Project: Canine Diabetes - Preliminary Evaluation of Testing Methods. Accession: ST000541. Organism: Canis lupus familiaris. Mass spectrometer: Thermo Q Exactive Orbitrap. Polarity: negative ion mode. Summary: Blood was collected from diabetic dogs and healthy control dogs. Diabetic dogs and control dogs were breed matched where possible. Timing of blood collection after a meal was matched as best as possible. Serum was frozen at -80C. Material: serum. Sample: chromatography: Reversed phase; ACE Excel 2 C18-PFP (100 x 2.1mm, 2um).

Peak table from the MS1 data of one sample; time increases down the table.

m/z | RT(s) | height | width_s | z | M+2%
326.1248 | 600 | 4.6e5 | 2 | 1 | -
107.0496 | 600 | 4.5e5 | 2 | 1 | -
405.9917 | 600 | 4.3e5 | 2 | 1 | 64
378.0953 | 600 | 3.4e5 | 2 | 1 | -
503.2410 | 600 | 8.4e4 | 2 | - | -
713.1841 | 600 | 7.4e4 | 2 | - | -
222.1133 | 600 | 4.3e5 | 2 | - | -
880.3189 | 600 | 3.0e5 | 2 | 1 | 22
645.1974 | 600 | 2.8e5 | 2 | 1 | -
886.3369 | 600 | 2.6e5 | 2 | 1 | 24
98.9954 | 600 | 9.6e4 | 2 | - | -
350.1116 | 601 | 1.4e5 | 3 | - | -
651.2147 | 601 | 1.3e5 | 2 | - | -
400.0780 | 601 | 9.0e4 | 2 | - | -
599.2017 | 601 | 7.3e4 | 2 | - | -
365.0961 | 601 | 2.0e5 | 3 | 1 | -
426.0488 | 601 | 1.7e5 | 3 | - | -
367.2131 | 601 | 1.1e5 | 2 | - | -
193.0902 | 601 | 8.7e4 | 5 | - | -
228.1602 | 601 | 4.0e5 | 2 | 1 | -
213.1129 | 601 | 1.1e5 | 2 | - | -
364.1637 | 601 | 8.8e4 | 3 | - | -
107.0445 | 601 | 8.1e4 | 1 | - | -
416.0938 | 601 | 4.0e5 | 4 | 1 | -
338.0777 | 601 | 5.6e5 | 4 | 1 | -
478.0640 | 601 | 1.4e5 | 4 | 1 | -
173.1182 | 602 | 4.8e5 | 3 | 1 | -
239.0923 | 602 | 1.2e5 | 2 | - | -
319.1295 | 602 | 5.6e5 | 3 | 1 | -
120.0569 | 602 | 7.5e4 | 2 | - | -
211.0975 | 602 | 1.3e5 | 3 | 1 | -
291.1215 | 602 | 1.0e5 | 2 | 1 | -
225.1131 | 603 | 1.2e5 | 2 | 1 | -
180.9730 | 604 | 3.8e5 | 83 | - | -
347.2438 | 604 | 2.6e5 | 2 | 1 | -
89.0240 | 604 | 2.0e5 | 199 | - | -
405.1917 | 604 | 2.6e5 | 2 | 1 | 4
395.1630 | 604 | 2.3e5 | 2 | 1 | 36
473.1791 | 604 | 8.1e4 | 2 | 1 | -
166.9243 | 605 | 1.6e5 | 51 | - | -
178.0509 | 605 | 1.5e5 | 2 | - | -
415.1974 | 605 | 1.4e5 | 2 | 1 | -
379.0832 | 605 | 1.7e5 | 5 | 1 | -
170.9443 | 606 | 7.9e4 | 50 | - | -
232.9146 | 606 | 8.7e4 | 50 | - | -
164.9272 | 607 | 4.9e5 | 83 | - | -
175.9594 | 607 | 1.6e5 | 84 | - | -
213.1132 | 607 | 1.3e5 | 3 | 1 | -
485.1776 | 608 | 8.2e4 | 2 | 1 | -
309.1014 | 608 | 1.6e5 | 5 | - | -
143.0353 | 608 | 7.7e4 | 4 | - | -
178.9489 | 610 | 1.1e5 | 83 | - | -
453.1769 | 610 | 1.1e5 | 5 | 1 | -
310.9309 | 610 | 1.2e5 | 50 | 1 | -
276.1273 | 610 | 1.2e5 | 4 | 1 | -
304.9139 | 610 | 1.1e5 | 50 | - | -
313.1115 | 612 | 1.7e5 | 4 | 1 | -
427.1973 | 612 | 8.1e4 | 2 | 1 | -
257.1758 | 613 | 9.1e4 | 2 | 1 | -
98.0245 | 613 | 9.1e4 | 40 | - | -
242.9433 | 614 | 5.3e5 | 83 | - | -
347.2437 | 614 | 2.0e5 | 2 | 1 | -
159.1026 | 614 | 1.3e5 | 5 | 1 | -
125.0357 | 615 | 8.9e4 | 43 | - | -
113.0355 | 615 | 7.4e4 | 43 | - | -
140.0467 | 615 | 7.3e4 | 41 | - | -
347.1533 | 615 | 1.2e5 | 5 | 1 | -
111.0200 | 615 | 7.5e4 | 51 | - | -
102.9566 | 616 | 5.0e5 | 51 | - | -
88.0036 | 616 | 1.2e5 | 17 | - | -
138.0197 | 617 | 2.4e5 | 13 | 1 | -
259.0280 | 617 | 1.1e5 | 5 | - | -
213.1132 | 617 | 1.6e5 | 4 | 1 | -
319.1299 | 617 | 1.5e5 | 2 | 1 | -
293.1370 | 619 | 1.6e5 | 2 | 1 | -
225.1132 | 620 | 6.1e5 | 2 | 1 | 1
437.2156 | 620 | 2.1e5 | 2 | 1 | -
405.2050 | 620 | 9.0e4 | 2 | 1 | 55
215.1287 | 621 | 1.1e5 | 5 | 1 | -
209.0854 | 621 | 8.6e4 | 5 | 1 | -
257.1758 | 621 | 1.1e5 | 2 | 1 | -
583.3124 | 623 | 1.6e5 | 2 | 1 | 7
449.2757 | 623 | 1.2e5 | 2 | 1 | -
375.1671 | 623 | 1.1e5 | 2 | 1 | -
164.9570 | 623 | 9.1e4 | 83 | - | -
88.0036 | 624 | 1.1e5 | 10 | - | -
247.0950 | 624 | 1.2e5 | 2 | 1 | -
211.0976 | 625 | 1.5e5 | 2 | 1 | -
427.1973 | 625 | 7.5e4 | 2 | 1 | -
373.1688 | 626 | 1.8e5 | 4 | 1 | -
215.1287 | 626 | 6.0e5 | 2 | 1 | -
248.1291 | 626 | 4.6e5 | 2 | 1 | -
227.1289 | 627 | 1.8e5 | 6 | - | -
449.2757 | 628 | 6.0e5 | 2 | 1 | 6
439.2468 | 628 | 1.9e5 | 2 | 1 | 33
109.0407 | 628 | 3.3e5 | 82 | - | -
122.0361 | 628 | 1.9e5 | 41 | 1 | 5
124.0517 | 628 | 1.2e5 | 80 | - | -
287.1505 | 628 | 7.5e4 | 2 | 1 | -
249.0226 | 629 | 1.5e5 | 6 | 1 | -
275.0901 | 629 | 2.9e5 | 2 | 1 | -
88.0036 | 630 | 1.4e5 | 20 | - | -
146.9611 | 631 | 1.7e5 | 84 | - | -
301.0718 | 631 | 9.8e4 | 2 | 1 | -
329.2332 | 631 | 2.8e5 | 3 | 1 | -
353.2332 | 631 | 9.0e4 | 2 | 1 | -
287.1399 | 632 | 1.1e5 | 2 | 1 | -
181.0870 | 632 | 4.8e5 | 3 | 1 | -
310.1636 | 633 | 1.9e5 | 2 | 1 | -
173.1182 | 633 | 1.2e5 | 3 | 1 | -
327.1271 | 634 | 3.7e5 | 5 | 1 | 4
264.1240 | 634 | 1.2e5 | 2 | 1 | -
367.1396 | 634 | 3.1e5 | 2 | 1 | -
273.1707 | 635 | 8.8e4 | 2 | 1 | -
449.2757 | 635 | 5.8e5 | 2 | 1 | 5
439.2467 | 635 | 1.9e5 | 2 | 1 | 35
236.1291 | 636 | 1.2e5 | 2 | 1 | -
457.2081 | 636 | 7.8e4 | 2 | 1 | -
248.1291 | 637 | 7.9e4 | 2 | 1 | -
185.1183 | 637 | 7.2e4 | 5 | - | -
136.0517 | 638 | 1.7e5 | 41 | - | -
110.0359 | 638 | 1.5e5 | 42 | - | -
145.0519 | 638 | 1.5e5 | 41 | - | -
134.0361 | 638 | 1.0e5 | 78 | - | -
107.0250 | 638 | 9.9e4 | 43 | - | -
108.0202 | 638 | 7.6e4 | 41 | - | -
169.0870 | 638 | 1.2e5 | 3 | 1 | -
187.0976 | 639 | 7.2e4 | 4 | - | -
227.1289 | 639 | 6.0e5 | 3 | 1 | -
236.1291 | 639 | 1.2e5 | 2 | 1 | -
254.0934 | 641 | 1.5e5 | 2 | 1 | -
511.2182 | 641 | 9.9e4 | 2 | 1 | -
115.0400 | 642 | 2.6e5 | 2 | 1 | 4
361.1268 | 642 | 1.1e5 | 2 | 1 | -
177.0919 | 642 | 8.8e4 | 2 | 1 | -
227.1289 | 644 | 2.1e5 | 2 | 1 | -
369.1553 | 644 | 2.4e5 | 2 | 1 | -
225.1496 | 645 | 1.3e5 | 3 | 1 | -
104.9537 | 645 | 1.9e5 | 51 | - | -
369.2280 | 646 | 5.8e5 | 2 | 1 | 3
119.9470 | 646 | 1.3e5 | 50 | - | -
197.9631 | 646 | 9.3e4 | 50 | - | -
88.0036 | 649 | 9.9e4 | 36 | - | -
146.9661 | 649 | 1.2e5 | 35 | - | -
169.0870 | 650 | 9.1e4 | 3 | - | -
92.0250 | 650 | 2.7e5 | 50 | 1 | -
130.0411 | 651 | 1.2e5 | 78 | - | -
131.0361 | 651 | 1.2e5 | 8 | - | -
120.0568 | 651 | 1.1e5 | 39 | - | -
148.0517 | 651 | 8.9e4 | 27 | - | -
163.0625 | 652 | 1.4e5 | 27 | - | -
361.1012 | 652 | 9.2e4 | 3 | - | -
229.1445 | 653 | 6.2e5 | 2 | - | -
315.1174 | 653 | 3.7e5 | 3 | 1 | -
326.1275 | 653 | 1.9e5 | 2 | 1 | -
303.1349 | 653 | 1.2e5 | 2 | 1 | -
156.2692 | 653 | 1.1e5 | 2 | - | -
545.2389 | 653 | 1.1e5 | 2 | 1 | -
366.1143 | 653 | 5.7e5 | 3 | 1 | 2
461.2871 | 653 | 4.7e5 | 2 | 1 | 6
276.1449 | 653 | 3.8e5 | 2 | 1 | -
266.1164 | 653 | 1.9e5 | 2 | - | -
428.0848 | 653 | 1.4e5 | 3 | - | -
84.0811 | 653 | 1.4e5 | 2 | - | -
333.1452 | 653 | 1.3e5 | 2 | 1 | -
356.0127 | 653 | 9.2e4 | 2 | - | -
328.1157 | 653 | 8.6e4 | 2 | - | -
360.0976 | 653 | 5.5e5 | 3 | - | -
290.0952 | 653 | 2.3e5 | 2 | 1 | -
157.0640 | 653 | 1.7e5 | 2 | - | -
376.0697 | 653 | 1.6e5 | 2 | 1 | -
551.2561 | 653 | 1.3e5 | 2 | 1 | -
314.1837 | 653 | 1.1e5 | 2 | 1 | -
155.8612 | 653 | 1.1e5 | 1 | - | -
356.0862 | 653 | 8.8e4 | 2 | - | -
297.1711 | 653 | 8.1e4 | 2 | - | -
300.1317 | 653 | 7.2e4 | 3 | - | -
187.1339 | 654 | 1.7e5 | 3 | 1 | -
375.1842 | 654 | 1.1e5 | 7 | 1 | -
369.1553 | 655 | 2.4e5 | 3 | 1 | -
289.1057 | 656 | 1.5e5 | 2 | 1 | -
309.1706 | 656 | 8.4e4 | 2 | 1 | -
397.2205 | 657 | 4.4e5 | 2 | 1 | 4
556.3254 | 657 | 2.7e5 | 2 | 1 | 6
365.2098 | 657 | 1.9e5 | 2 | 1 | 34
129.9758 | 657 | 1.9e5 | 31 | - | -
248.9603 | 657 | 1.8e5 | 83 | - | -
341.1426 | 659 | 3.8e5 | 5 | 1 | -
107.0361 | 659 | 2.1e5 | 39 | 1 | -
229.1444 | 659 | 4.1e5 | 2 | 1 | -
119.9470 | 659 | 1.4e5 | 31 | - | -
395.1822 | 660 | 1.7e5 | 2 | 1 | -
197.9631 | 660 | 1.0e5 | 30 | - | -
556.3256 | 660 | 2.7e5 | 2 | 1 | 6
439.2469 | 664 | 1.3e5 | 4 | 1 | 36
397.2206 | 664 | 4.5e5 | 2 | 1 | 3
365.2098 | 664 | 2.0e5 | 2 | 1 | 36
449.2757 | 665 | 3.5e5 | 4 | 1 | -
253.1445 | 665 | 7.6e4 | 3 | 1 | -
179.0713 | 667 | 1.6e5 | 3 | - | -
180.0795 | 667 | 1.1e5 | 3 | - | -
251.1288 | 667 | 2.7e5 | 2 | 1 | -
92.0250 | 668 | 2.6e5 | 99 | 1 | -
307.1300 | 669 | 2.6e5 | 2 | 1 | -
190.0509 | 669 | 1.0e5 | 2 | - | -
98.0245 | 669 | 8.0e4 | 37 | - | -
453.2859 | 669 | 9.6e4 | 2 | 1 | -
407.2801 | 669 | 7.5e4 | 2 | 1 | -
239.0596 | 670 | 2.1e5 | 3 | - | -
288.1452 | 671 | 3.5e5 | 2 | 1 | -
214.0722 | 671 | 1.6e5 | 2 | 1 | -
401.0878 | 672 | 8.4e4 | 2 | 1 | -
211.1340 | 672 | 7.4e4 | 2 | 1 | -
237.0744 | 673 | 1.2e5 | 3 | 1 | -
495.2237 | 673 | 8.9e4 | 2 | 1 | -
125.0972 | 673 | 8.2e4 | 2 | 1 | -
393.1667 | 676 | 1.3e5 | 2 | 1 | -
227.1288 | 677 | 3.1e5 | 2 | 1 | -
251.1288 | 677 | 1.2e5 | 2 | 1 | -
199.0975 | 677 | 7.5e4 | 4 | 1 | -
288.1452 | 678 | 2.9e5 | 2 | 1 | -
214.0722 | 678 | 2.1e5 | 2 | 1 | -
171.0665 | 678 | 1.4e5 | 2 | 1 | -
180.8996 | 678 | 1.2e5 | 83 | - | -
258.9157 | 678 | 9.6e4 | 83 | - | -
253.1444 | 679 | 4.6e5 | 2 | 1 | -
187.1339 | 679 | 3.7e5 | 2 | 1 | -
290.1973 | 680 | 1.5e5 | 15 | 1 | -
146.9660 | 680 | 1.3e5 | 31 | - | -
373.1766 | 680 | 1.1e5 | 2 | 1 | -
188.9515 | 680 | 1.1e5 | 4 | - | -
221.0819 | 681 | 8.4e4 | 2 | 1 | -
135.9710 | 683 | 3.5e5 | 110 | - | -
88.9876 | 684 | 1.5e5 | 1 | - | -
401.1025 | 685 | 8.3e4 | 2 | - | -
355.1580 | 685 | 7.9e4 | 7 | 1 | -
384.0537 | 685 | 7.2e4 | 2 | - | -
221.0821 | 685 | 3.4e5 | 2 | 1 | -
364.0479 | 685 | 7.1e4 | 2 | - | -
179.0561 | 685 | 2.1e5 | 184 | - | -
360.1114 | 685 | 1.3e5 | 2 | - | -
395.0848 | 685 | 1.2e5 | 3 | - | -
462.0697 | 685 | 1.1e5 | 3 | - | -
349.1021 | 685 | 2.4e5 | 3 | - | -
389.9962 | 685 | 2.0e5 | 2 | - | -
410.0536 | 685 | 1.7e5 | 3 | 1 | -
838.3522 | 685 | 1.5e5 | 2 | 1 | -
366.0495 | 685 | 1.4e5 | 2 | - | -
832.3324 | 685 | 8.1e4 | 1 | - | -
118.0661 | 685 | 7.9e4 | 2 | - | -
91.0547 | 686 | 4.5e5 | 2 | 1 | -
310.1295 | 686 | 2.2e5 | 2 | 1 | -
362.0998 | 686 | 1.9e5 | 4 | - | -
613.2077 | 686 | 1.4e5 | 2 | - | -
164.8359 | 686 | 1.3e5 | 6 | - | -
391.9931 | 686 | 1.3e5 | 2 | - | -
619.2248 | 686 | 1.2e5 | 2 | 1 | -
394.0818 | 686 | 6.0e5 | 3 | - | -
400.0987 | 686 | 4.7e5 | 3 | - | -
190.3249 | 686 | 1.3e5 | 1 | - | -
877.3625 | 686 | 8.1e4 | 1 | - | -
98.9956 | 686 | 8.0e4 | 2 | - | -
255.1600 | 686 | 7.6e4 | 3 | - | -
315.1807 | 686 | 2.3e5 | 2 | 1 | -
652.2187 | 686 | 7.1e4 | 2 | - | -
82.9714 | 686 | 7.9e4 | 74 | - | -
107.0361 | 686 | 2.6e5 | 1 | - | -
145.0519 | 686 | 2.0e5 | 1 | - | -
163.0628 | 686 | 1.7e5 | 1 | - | -
122.0361 | 686 | 1.5e5 | 1 | - | -
107.0442 | 686 | 9.8e4 | 1 | - | -
132.0568 | 686 | 7.9e4 | 1 | - | -
121.0520 | 686 | 7.8e4 | 1 | - | -
361.0937 | 687 | 5.9e5 | 2 | - | -
142.0660 | 687 | 5.0e5 | 2 | 1 | -
211.1343 | 687 | 1.2e5 | 2 | - | -
429.0066 | 687 | 1.0e5 | 2 | - | -
339.1116 | 687 | 5.6e5 | 2 | 1 | 35
186.0562 | 687 | 4.4e5 | 2 | 1 | -
433.0929 | 687 | 4.3e5 | 2 | 1 | -
349.1401 | 687 | 3.9e5 | 2 | 1 | -
399.1223 | 687 | 2.0e5 | 2 | 1 | -
449.0652 | 687 | 1.6e5 | 2 | 1 | 50
401.1110 | 687 | 1.5e5 | 2 | - | -
100.0036 | 687 | 1.2e5 | 7 | - | -
388.1133 | 687 | 1.2e5 | 2 | 1 | -
130.0657 | 687 | 9.8e4 | 2 | - | -
501.0807 | 687 | 9.5e4 | 3 | - | -
955.3841 | 687 | 9.4e4 | 1 | 1 | -
363.0907 | 687 | 2.0e5 | 2 | 1 | -
697.2459 | 687 | 7.7e4 | 2 | 1 | -
691.2311 | 687 | 7.6e4 | 2 | 1 | -
439.1096 | 688 | 3.7e5 | 3 | - | -
170.8709 | 688 | 1.2e5 | 39 | - | -
107.0442 | 688 | 8.7e4 | 10 | - | -
134.0361 | 688 | 7.8e4 | 32 | - | -
148.0516 | 688 | 7.8e4 | 6 | - | -
196.0250 | 689 | 8.7e4 | 64 | - | -
119.9470 | 689 | 1.4e5 | 64 | - | -
88.9877 | 689 | 1.5e5 | 9 | - | -
294.9856 | 690 | 1.5e5 | 2 | 1 | -
146.9660 | 690 | 1.4e5 | 63 | - | -
248.9802 | 690 | 3.7e5 | 2 | 1 | -
243.1600 | 690 | 3.3e5 | 2 | 1 | -
387.2864 | 691 | 1.2e5 | 3 | 1 | -
124.0516 | 691 | 8.4e4 | 44 | - | -
178.9489 | 691 | 8.2e4 | 61 | - | -
113.9890 | 693 | 1.8e5 | 421 | - | -
170.9442 | 693 | 7.3e4 | 90 | - | -
146.9386 | 693 | 5.0e5 | 175 | - | -
331.2489 | 693 | 7.6e4 | 2 | 1 | -
310.9309 | 693 | 9.4e4 | 61 | - | -
513.2451 | 694 | 1.1e5 | 2 | 1 | 7
503.2166 | 694 | 7.6e4 | 2 | 1 | 38
242.9433 | 694 | 3.8e5 | 67 | - | -
197.9631 | 694 | 1.1e5 | 62 | - | -
201.1496 | 694 | 7.8e4 | 4 | 1 | -
258.9156 | 697 | 8.9e4 | 100 | - | -
166.9243 | 698 | 1.0e5 | 63 | - | -
92.0066 | 698 | 2.2e5 | 89 | - | -
397.2205 | 699 | 3.4e5 | 4 | 1 | 4
253.1444 | 699 | 1.6e5 | 2 | 1 | -
255.1601 | 700 | 2.3e5 | 2 | 1 | -
365.2099 | 700 | 1.4e5 | 4 | - | -
88.9877 | 700 | 1.7e5 | 6 | - | -
136.0516 | 700 | 1.3e5 | 37 | - | -
331.2496 | 702 | 1.0e5 | 2 | 1 | -
88.9877 | 705 | 1.3e5 | 4 | - | -
98.0244 | 705 | 7.2e4 | 102 | - | -
445.2959 | 705 | 9.5e4 | 2 | 1 | -
335.1863 | 706 | 1.3e5 | 3 | 1 | -
311.1863 | 707 | 2.0e5 | 2 | 1 | -
193.0868 | 707 | 8.4e4 | 2 | - | -
325.2018 | 709 | 1.1e5 | 2 | 1 | -
180.9730 | 709 | 3.6e5 | 119 | - | -
207.1389 | 711 | 1.7e5 | 2 | 1 | -
90.9332 | 712 | 7.1e4 | 26 | - | -
201.9912 | 712 | 1.6e5 | 4 | 1 | 31
331.2490 | 713 | 1.3e5 | 2 | 1 | -
307.1547 | 714 | 1.1e5 | 2 | 1 | -
239.1652 | 714 | 1.5e5 | 2 | 1 | -
314.1609 | 717 | 2.1e5 | 2 | 1 | -
240.0877 | 717 | 1.2e5 | 2 | 1 | -
114.9898 | 718 | 7.2e4 | 138 | - | -
257.1758 | 720 | 1.3e5 | 2 | 1 | -
309.1707 | 721 | 4.9e5 | 2 | 1 | -
213.1495 | 722 | 3.3e5 | 2 | 1 | -
129.9758 | 723 | 2.6e5 | 125 | - | -
90.9332 | 723 | 7.7e4 | 9 | - | -
102.9566 | 724 | 5.2e5 | 100 | 1 | 38
177.0919 | 726 | 7.9e4 | 2 | 1 | -
236.1416 | 726 | 8.8e4 | 3 | - | -
329.1523 | 727 | 1.7e5 | 2 | 1 | 30
361.1631 | 727 | 4.7e5 | 2 | 1 | 3
236.1056 | 727 | 1.6e5 | 2 | 1 | -
221.1543 | 727 | 1.5e5 | 2 | 1 | -
220.1459 | 727 | 8.2e4 | 2 | - | -
273.2071 | 727 | 7.5e4 | 2 | 1 | -
213.1496 | 727 | 1.3e5 | 3 | 1 | -
395.2437 | 727 | 9.4e4 | 2 | 1 | -
239.1652 | 730 | 1.1e5 | 2 | 1 | -
377.1580 | 730 | 8.5e4 | 2 | 1 | -
207.1389 | 731 | 2.7e5 | 3 | 1 | -
243.1964 | 732 | 7.5e4 | 2 | 1 | -
90.9332 | 735 | 8.4e4 | 11 | - | -
136.8947 | 739 | 1.1e5 | 75 | - | -
435.2963 | 740 | 3.0e5 | 2 | 1 | 5
425.2677 | 740 | 1.2e5 | 2 | 1 | 32
239.1289 | 745 | 9.1e4 | 3 | 1 | -
309.1707 | 745 | 2.5e5 | 5 | 1 | -
277.1807 | 745 | 1.1e5 | 2 | 1 | -
90.9332 | 745 | 8.9e4 | 7 | - | -
248.9603 | 748 | 2.0e5 | 125 | - | -
90.9332 | 749 | 8.9e4 | 5 | - | -
588.3303 | 749 | 8.9e4 | 8 | 1 | -
271.1914 | 749 | 8.3e4 | 2 | - | -
309.1706 | 751 | 4.4e5 | 2 | 1 | -
488.2378 | 752 | 9.8e4 | 5 | 1 | -
283.1912 | 752 | 7.5e4 | 2 | - | -
785.4738 | 752 | 2.2e5 | 2 | 1 | 44
437.2404 | 752 | 1.3e5 | 3 | 1 | -
92.0250 | 752 | 1.7e5 | 6 | - | -
586.3145 | 753 | 9.8e4 | 2 | 1 | -
512.2992 | 754 | 8.4e4 | 3 | 1 | -
524.2783 | 754 | 7.2e4 | 4 | 1 | -
191.1077 | 754 | 4.9e5 | 3 | 1 | -
500.2783 | 755 | 7.7e4 | 5 | - | -
90.9332 | 756 | 9.0e4 | 6 | - | -
307.1162 | 756 | 1.4e5 | 3 | 1 | -
195.1389 | 756 | 8.8e4 | 2 | 1 | -
435.2500 | 757 | 1.9e5 | 2 | 1 | -
92.0250 | 757 | 1.8e5 | 5 | - | -
300.0669 | 758 | 8.8e4 | 3 | 1 | -
562.3147 | 759 | 1.3e5 | 2 | 1 | -
286.0512 | 760 | 7.3e4 | 2 | 1 | -
215.1650 | 760 | 7.2e4 | 3 | - | -
398.9363 | 761 | 2.6e5 | 6 | 1 | -
586.3148 | 761 | 1.7e5 | 3 | 1 | -
315.2538 | 762 | 4.0e5 | 2 | 1 | 3
368.9762 | 762 | 2.6e5 | 7 | - | -
